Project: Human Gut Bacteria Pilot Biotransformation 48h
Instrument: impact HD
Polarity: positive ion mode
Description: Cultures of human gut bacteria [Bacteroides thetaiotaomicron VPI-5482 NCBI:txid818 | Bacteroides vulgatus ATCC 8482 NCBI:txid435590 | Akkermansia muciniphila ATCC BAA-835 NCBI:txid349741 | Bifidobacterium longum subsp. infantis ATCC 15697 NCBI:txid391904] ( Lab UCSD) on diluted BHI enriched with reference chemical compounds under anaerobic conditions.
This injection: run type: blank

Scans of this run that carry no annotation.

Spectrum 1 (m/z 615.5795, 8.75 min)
mz,Int.
615.5817,100
196.9937,9
176.0642,6
613.5605,4
255.1154,4
211.0930,4
179.0684,4
217.0355,4
311.1451,4
357.1606,3
123.0403,3
566.9084,3
423.2294,3
425.2222,3
613.3414,3

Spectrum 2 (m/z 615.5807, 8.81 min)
mz,Int.
615.5801,100
197.0806,4
311.1607,4
557.4594,4
237.1099,3
283.1193,3
123.0372,3
354.1689,3
209.0788,3
107.9661,3

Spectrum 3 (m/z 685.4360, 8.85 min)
mz,Int.
685.4359,100

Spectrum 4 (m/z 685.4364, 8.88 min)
mz,Int.
685.4364,100
359.0297,1

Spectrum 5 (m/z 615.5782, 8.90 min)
mz,Int.
615.5785,100
123.0417,3
295.1571,3
186.9969,2
271.1107,2
567.9172,2
107.9676,2
137.0570,2
275.1222,2
320.2592,2
339.1394,2
197.0800,2
365.1543,2

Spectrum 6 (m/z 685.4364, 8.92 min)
mz,Int.
685.4362,100

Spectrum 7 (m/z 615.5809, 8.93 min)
mz,Int.
615.5794,100
196.9887,2
137.0584,2
271.1107,2
176.0656,2
193.0818,2
522.9189,2

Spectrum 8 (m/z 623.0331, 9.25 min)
mz,Int.
623.0312,100
540.0063,80
558.0157,32
477.9918,27
475.9964,19
455.9868,18
393.9713,10
289.9435,10
331.9528,10
415.9691,9
351.9594,9
413.9794,9
541.0117,8
107.9649,7
184.8864,7
291.9373,7
457.9753,6
411.9757,5
621.4264,5
349.9549,5
478.9832,5
353.9525,4

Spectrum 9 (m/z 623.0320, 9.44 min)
mz,Int.
623.0317,100
540.0058,96
477.9887,35
558.0185,33
393.9700,22
475.9916,19
455.9910,17
415.9746,14
413.9767,11
331.9540,9
541.0079,9
351.9587,7
457.9872,7
353.9540,5
329.9605,5

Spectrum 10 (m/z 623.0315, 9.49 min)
mz,Int.
623.0317,100
540.0071,92
558.0162,33
477.9880,32
475.9930,20
455.9893,16
393.9714,15
415.9722,11
413.9778,10
541.0080,10
331.9533,10
351.9608,7
457.9835,6
289.9422,6
478.9877,5

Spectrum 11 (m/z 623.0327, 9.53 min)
mz,Int.
540.0063,100
623.0326,97
477.9896,36
558.0170,28
455.9874,20
475.9953,18
393.9702,15
415.9734,14
413.9766,13
331.9543,11
351.9588,10
541.0082,9
457.9841,7
333.9481,4
289.9387,4

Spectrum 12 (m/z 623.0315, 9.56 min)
mz,Int.
623.0322,100
540.0062,93
477.9885,32
558.0178,32
475.9933,20
393.9692,18
455.9887,14
415.9724,12
413.9765,11
351.9582,8
541.0071,7
331.9542,7
457.9817,5
289.9437,5
287.9470,5

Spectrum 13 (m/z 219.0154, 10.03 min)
mz,Int.
159.0099,100
134.9591,31
152.9700,25
157.0144,21
161.0058,20
140.9987,12
79.0235,12
145.9839,12
143.9842,10
174.9892,9
166.9466,9
102.9502,8
156.9765,8
142.9812,7
120.9924,7
150.9754,6
150.9544,5
113.0612,5
164.9335,5
139.0041,5
